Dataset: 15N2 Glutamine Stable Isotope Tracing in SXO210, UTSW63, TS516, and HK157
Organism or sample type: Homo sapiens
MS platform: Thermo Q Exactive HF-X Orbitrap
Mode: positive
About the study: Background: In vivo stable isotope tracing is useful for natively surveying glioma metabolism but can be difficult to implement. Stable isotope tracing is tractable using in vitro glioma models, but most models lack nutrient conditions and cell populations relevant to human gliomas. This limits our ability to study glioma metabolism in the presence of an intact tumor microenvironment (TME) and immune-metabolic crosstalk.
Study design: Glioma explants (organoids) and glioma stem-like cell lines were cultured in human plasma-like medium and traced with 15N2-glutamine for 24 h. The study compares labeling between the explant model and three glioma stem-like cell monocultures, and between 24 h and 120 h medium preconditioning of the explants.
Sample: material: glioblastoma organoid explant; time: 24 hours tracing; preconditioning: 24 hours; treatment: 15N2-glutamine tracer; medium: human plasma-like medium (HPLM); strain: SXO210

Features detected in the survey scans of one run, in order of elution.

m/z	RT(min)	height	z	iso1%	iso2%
630.068	9.21	5.7e4	-	-	-
184.063	9.21	4.9e4	-	-	-
160.060	9.21	4.8e4	-	-	-
211.169	9.21	4.7e4	-	-	-
425.925	9.21	4.5e4	-	-	-
581.985	9.21	4.2e4	-	-	-
137.071	9.21	3.6e4	-	-	-
215.763	9.21	3.5e4	-	-	-
208.520	9.21	3.5e4	-	-	-
198.185	9.21	3.4e4	-	-	-
231.143	9.23	3.1e4	-	-	-
370.997	9.24	1.4e5	-	-	-
138.055	9.24	6.1e4	-	-	-
301.042	9.24	5.0e4	-	-	-
186.075	9.24	4.8e4	-	-	-
158.117	9.24	4.4e4	-	-	-
230.174	9.24	3.9e4	-	-	-
408.953	9.24	3.5e4	-	-	-
129.102	9.24	3.2e4	-	-	-
420.317	9.26	5.7e4	-	-	-
178.986	9.26	5.5e4	-	-	-
388.126	9.26	5.2e4	-	-	-
204.994	9.28	9.2e4	-	-	-
154.044	9.28	8.1e4	-	-	-
118.065	9.28	7.2e4	-	-	-
314.146	9.28	5.7e4	-	-	-
215.093	9.28	5.3e4	-	-	-
96.922	9.28	4.5e4	-	-	-
165.065	9.28	3.9e4	-	-	-
136.096	9.30	5.5e4	-	-	-
209.012	9.30	4.6e4	-	-	-
155.106	9.30	3.3e4	-	-	-
239.138	9.30	3.2e4	-	-	-
212.100	9.32	3.6e5	-	-	-
123.078	9.32	4.0e4	-	-	-
152.070	9.32	3.7e4	-	-	-
156.102	9.32	3.1e4	-	-	-
122.080	9.34	6.0e5	-	-	-
366.026	9.34	5.5e4	-	-	-
127.106	9.34	5.1e4	-	-	-
